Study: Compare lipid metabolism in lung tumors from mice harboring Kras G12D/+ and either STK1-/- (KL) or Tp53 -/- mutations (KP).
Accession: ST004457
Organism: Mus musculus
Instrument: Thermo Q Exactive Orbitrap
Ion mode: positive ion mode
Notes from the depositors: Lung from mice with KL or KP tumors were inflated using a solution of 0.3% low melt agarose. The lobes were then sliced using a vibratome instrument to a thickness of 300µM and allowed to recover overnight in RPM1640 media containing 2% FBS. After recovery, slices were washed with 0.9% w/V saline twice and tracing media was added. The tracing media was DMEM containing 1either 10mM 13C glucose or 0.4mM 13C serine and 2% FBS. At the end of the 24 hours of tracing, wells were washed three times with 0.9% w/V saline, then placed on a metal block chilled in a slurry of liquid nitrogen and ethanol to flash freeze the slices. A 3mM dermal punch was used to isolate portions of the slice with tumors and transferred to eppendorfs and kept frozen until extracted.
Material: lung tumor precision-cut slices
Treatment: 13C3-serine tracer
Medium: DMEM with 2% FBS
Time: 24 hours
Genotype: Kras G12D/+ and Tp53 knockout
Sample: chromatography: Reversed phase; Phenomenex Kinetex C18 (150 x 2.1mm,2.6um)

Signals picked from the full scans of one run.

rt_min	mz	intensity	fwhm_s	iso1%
6.65	452.277	7.7e5	7	-
6.65	457.350	6.5e5	5	26
6.66	488.325	4.8e6	5	23
6.66	364.342	4.1e6	5	22
6.66	347.315	3.4e6	5	23
6.66	452.394	3.3e6	5	24
6.66	408.368	3.3e6	5	24
6.66	444.299	3.3e6	5	23
6.66	532.351	3.1e6	5	27
6.66	493.280	8.5e5	5	25
6.66	369.125	5.5e5	5	24
6.67	391.341	1.5e6	5	23
6.67	449.254	1.4e6	5	23
6.67	386.326	1.0e6	7	21
6.67	500.277	7.9e5	5	28
6.67	339.289	7.9e5	8	24
6.67	351.298	7.8e5	6	19
6.70	487.355	1.8e6	5	24
6.70	581.308	9.2e5	6	29
6.70	353.324	2.5e6	17	-
6.70	410.347	2.3e6	5	20
6.70	334.310	1.4e6	13	24
6.70	482.324	1.1e6	6	23
6.71	363.196	7.2e5	7	-
6.72	546.400	7.2e5	7	34
6.72	361.222	6.4e5	5	17
6.73	403.232	2.8e6	5	22
6.73	329.159	1.2e6	5	18
6.73	385.178	6.1e5	9	19
6.74	406.308	1.0e6	13	19
6.74	336.326	6.6e5	5	19
6.75	354.336	4.0e6	5	24
6.75	516.306	2.9e6	6	24
6.75	324.289	1.7e6	13	22
6.75	442.352	1.6e6	7	-
6.75	431.395	1.4e6	6	23
6.76	666.434	1.5e6	5	40
6.76	524.298	1.1e6	7	29
6.76	522.319	8.8e5	6	28
6.76	397.331	6.9e5	7	29
